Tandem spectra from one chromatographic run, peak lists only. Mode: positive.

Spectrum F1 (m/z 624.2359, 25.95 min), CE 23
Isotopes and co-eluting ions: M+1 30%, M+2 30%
<pre>
#1 102.913: 77
#2 109.846: 68
#3 164.213: 64
#4 226.037: 72
#5 228.969: 100
#6 273.298: 65
#7 332.127: 77
#8 488.136: 69
#9 509.257: 73
#10 587.911: 67
#11 596.353: 73
</pre>

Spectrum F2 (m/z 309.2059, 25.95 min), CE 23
<pre>
#1 88.978: 100
#2 122.878: 66
#3 127.892: 73
#4 161.898: 65
#5 169.088: 67
#6 223.028: 81
#7 243.250: 75
</pre>

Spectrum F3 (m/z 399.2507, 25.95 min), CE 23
<pre>
#1 77.911: 81
#2 88.978: 100
#3 117.096: 86
#4 117.928: 89
#5 149.894: 74
#6 163.037: 85
#7 250.249: 73
#8 275.920: 77
</pre>

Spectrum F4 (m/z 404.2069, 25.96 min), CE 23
<pre>
#1 56.002: 80
#2 105.058: 80
#3 165.135: 78
#4 228.965: 100
</pre>

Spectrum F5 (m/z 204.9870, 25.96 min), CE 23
<pre>
#1 88.978: 16
#2 204.987: 100
</pre>

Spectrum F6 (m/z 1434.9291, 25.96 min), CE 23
<pre>
#1 173.952: 43
#2 202.089: 100
#3 228.970: 68
#4 533.540: 54
#5 536.771: 51
#6 776.877: 53
#7 1172.269: 57
</pre>

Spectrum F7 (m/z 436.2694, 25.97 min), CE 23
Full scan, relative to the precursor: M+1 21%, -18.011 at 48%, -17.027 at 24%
<pre>
#1 68.042: 18
#2 107.092: 18
#3 202.078: 100
#4 228.959: 27
</pre>

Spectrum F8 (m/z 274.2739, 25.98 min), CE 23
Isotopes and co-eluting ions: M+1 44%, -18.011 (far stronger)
<pre>
#1 104.138: 4
#2 202.078: 25
#3 228.969: 6
#4 274.274: 100
</pre>

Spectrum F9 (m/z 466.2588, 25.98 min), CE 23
<pre>
#1 128.831: 28
#2 141.941: 26
#3 202.078: 100
#4 228.960: 73
</pre>

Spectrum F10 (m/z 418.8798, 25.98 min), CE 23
<pre>
#1 57.038: 18
#2 95.049: 16
#3 100.895: 20
#4 112.919: 16
#5 176.813: 19
#6 202.078: 100
#7 203.081: 23
#8 203.918: 20
#9 223.116: 18
</pre>

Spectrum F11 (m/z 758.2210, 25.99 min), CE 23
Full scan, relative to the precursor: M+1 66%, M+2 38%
<pre>
#1 80.948: 11
#2 98.991: 7
#3 149.045: 8
#4 167.056: 9
#5 202.078: 41
#6 221.085: 26
#7 225.044: 9
#8 228.964: 11
#9 239.095: 28
#10 281.051: 37
#11 299.062: 100
#12 341.018: 11
#13 355.070: 55
#14 359.028: 40
#15 386.788: 6
#16 415.037: 53
#17 429.088: 66
#18 475.007: 8
#19 503.106: 72
#20 670.954: 11
</pre>

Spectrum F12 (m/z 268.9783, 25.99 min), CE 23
<pre>
#1 81.058: 14
#2 86.081: 16
#3 86.938: 16
#4 87.983: 15
#5 102.878: 14
#6 105.982: 16
#7 143.898: 16
#8 147.070: 14
#9 202.078: 100
#10 214.997: 16
#11 242.100: 15
</pre>

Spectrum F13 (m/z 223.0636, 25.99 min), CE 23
<pre>
#1 63.939: 15
#2 90.900: 16
#3 177.888: 15
#4 202.078: 100
#5 223.064: 100
</pre>

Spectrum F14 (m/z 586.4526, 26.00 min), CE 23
<pre>
#1 70.054: 16
#2 97.025: 17
#3 114.021: 16
#4 153.989: 14
#5 161.019: 15
#6 185.080: 15
#7 202.078: 100
#8 228.971: 16
#9 273.160: 14
</pre>

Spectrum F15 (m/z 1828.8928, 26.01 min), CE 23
<pre>
#1 159.661: 12
#2 166.944: 12
#3 202.078: 74
#4 224.792: 14
#5 228.966: 100
#6 275.395: 15
#7 474.789: 14
#8 489.827: 13
#9 505.690: 11
#10 704.951: 13
#11 720.450: 13
#12 733.609: 13
#13 803.016: 14
#14 850.242: 14
#15 1026.333: 13
#16 1566.695: 16
</pre>

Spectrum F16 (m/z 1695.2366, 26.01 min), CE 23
<pre>
#1 157.436: 18
#2 202.077: 100
#3 223.090: 19
#4 267.853: 18
#5 382.210: 19
#6 569.125: 21
#7 1177.445: 22
#8 1199.269: 22
#9 1306.268: 23
#10 1598.835: 23
#11 1674.197: 20
</pre>

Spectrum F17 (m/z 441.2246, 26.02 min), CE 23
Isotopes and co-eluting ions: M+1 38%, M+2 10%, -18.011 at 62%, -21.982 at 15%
<pre>
#1 53.913: 3
#2 63.997: 3
#3 66.881: 3
#4 198.214: 3
#5 228.966: 8
#6 237.099: 3
#7 295.043: 3
#8 323.109: 3
#9 327.724: 3
#10 346.276: 3
#11 441.224: 100
</pre>

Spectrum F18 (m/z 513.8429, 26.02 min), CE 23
<pre>
#1 79.980: 50
#2 114.035: 53
#3 115.129: 56
#4 136.137: 55
#5 228.962: 100
#6 246.814: 59
</pre>

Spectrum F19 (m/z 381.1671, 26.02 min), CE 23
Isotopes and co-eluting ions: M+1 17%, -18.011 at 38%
<pre>
#1 64.029: 5
#2 94.096: 6
#3 137.834: 5
#4 147.035: 5
#5 297.826: 6
#6 318.076: 5
#7 381.167: 100
</pre>

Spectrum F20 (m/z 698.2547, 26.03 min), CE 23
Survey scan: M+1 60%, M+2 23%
<pre>
#1 91.981: 61
#2 131.985: 66
#3 142.142: 67
#4 154.144: 61
#5 155.933: 68
#6 208.935: 65
#7 228.967: 100
#8 240.902: 73
#9 257.960: 68
#10 627.044: 75
</pre>

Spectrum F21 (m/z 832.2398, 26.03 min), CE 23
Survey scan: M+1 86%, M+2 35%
<pre>
#1 149.045: 9
#2 156.972: 9
#3 221.085: 17
#4 239.095: 15
#5 281.051: 14
#6 295.104: 11
#7 299.062: 30
#8 355.070: 100
#9 384.038: 9
#10 387.787: 10
#11 429.089: 12
#12 523.364: 11
#13 531.754: 10
#14 563.519: 8
#15 729.592: 9
#16 777.205: 12
</pre>

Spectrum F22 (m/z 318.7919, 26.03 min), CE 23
<pre>
#1 51.049: 48
#2 88.978: 80
#3 101.993: 52
#4 180.803: 43
#5 202.089: 86
#6 214.107: 53
#7 228.960: 55
#8 228.972: 100
#9 238.183: 46
</pre>

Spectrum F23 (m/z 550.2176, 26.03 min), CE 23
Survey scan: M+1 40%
<pre>
#1 70.736: 97
#2 103.764: 82
#3 250.784: 82
#4 339.858: 75
#5 406.747: 100
</pre>

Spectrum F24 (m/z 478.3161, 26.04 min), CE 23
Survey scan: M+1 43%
<pre>
#1 56.996: 55
#2 112.849: 34
#3 228.963: 100
#4 286.271: 33
#5 322.914: 36
</pre>

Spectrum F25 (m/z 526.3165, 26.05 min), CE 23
<pre>
#1 65.832: 67
#2 82.620: 72
#3 83.628: 63
#4 102.285: 64
#5 102.835: 58
#6 128.350: 68
#7 133.608: 63
#8 143.557: 69
#9 183.762: 70
#10 228.961: 100
</pre>

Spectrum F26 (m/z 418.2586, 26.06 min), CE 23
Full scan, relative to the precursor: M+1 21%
<pre>
#1 63.926: 90
#2 68.000: 76
#3 187.059: 84
#4 280.348: 100
#5 362.245: 88
#6 382.238: 89
</pre>

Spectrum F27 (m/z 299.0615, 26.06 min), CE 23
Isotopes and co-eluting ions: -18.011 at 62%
<pre>
#1 55.051: 82
#2 180.966: 75
#3 225.127: 96
#4 228.964: 100
#5 282.996: 76
</pre>

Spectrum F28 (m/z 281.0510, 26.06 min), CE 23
<pre>
#1 56.320: 27
#2 77.764: 23
#3 81.630: 23
#4 87.776: 24
#5 91.686: 22
#6 105.439: 29
#7 132.047: 25
#8 281.052: 100
</pre>

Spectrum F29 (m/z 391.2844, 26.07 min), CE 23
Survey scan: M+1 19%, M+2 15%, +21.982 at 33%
<pre>
#1 52.933: 17
#2 53.063: 14
#3 67.050: 18
#4 117.053: 16
#5 132.863: 16
#6 202.089: 31
#7 206.141: 16
#8 228.956: 42
#9 228.972: 100
#10 258.319: 15
</pre>

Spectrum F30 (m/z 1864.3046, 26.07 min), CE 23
<pre>
#1 198.349: 23
#2 202.089: 46
#3 228.901: 24
#4 228.956: 41
#5 228.972: 100
#6 291.444: 24
#7 358.386: 27
#8 566.177: 25
#9 957.303: 31
#10 1109.688: 29
#11 1343.639: 31
</pre>

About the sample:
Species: Homo sapiens
Instrument: Thermo Orbitrap Exploris 240
Time: 72 hours post infection
Strain: HFF-hTERT fibroblasts
Treatment: HCMV infection (TB40/E-GFP)
Material: cultured fibroblast cells
This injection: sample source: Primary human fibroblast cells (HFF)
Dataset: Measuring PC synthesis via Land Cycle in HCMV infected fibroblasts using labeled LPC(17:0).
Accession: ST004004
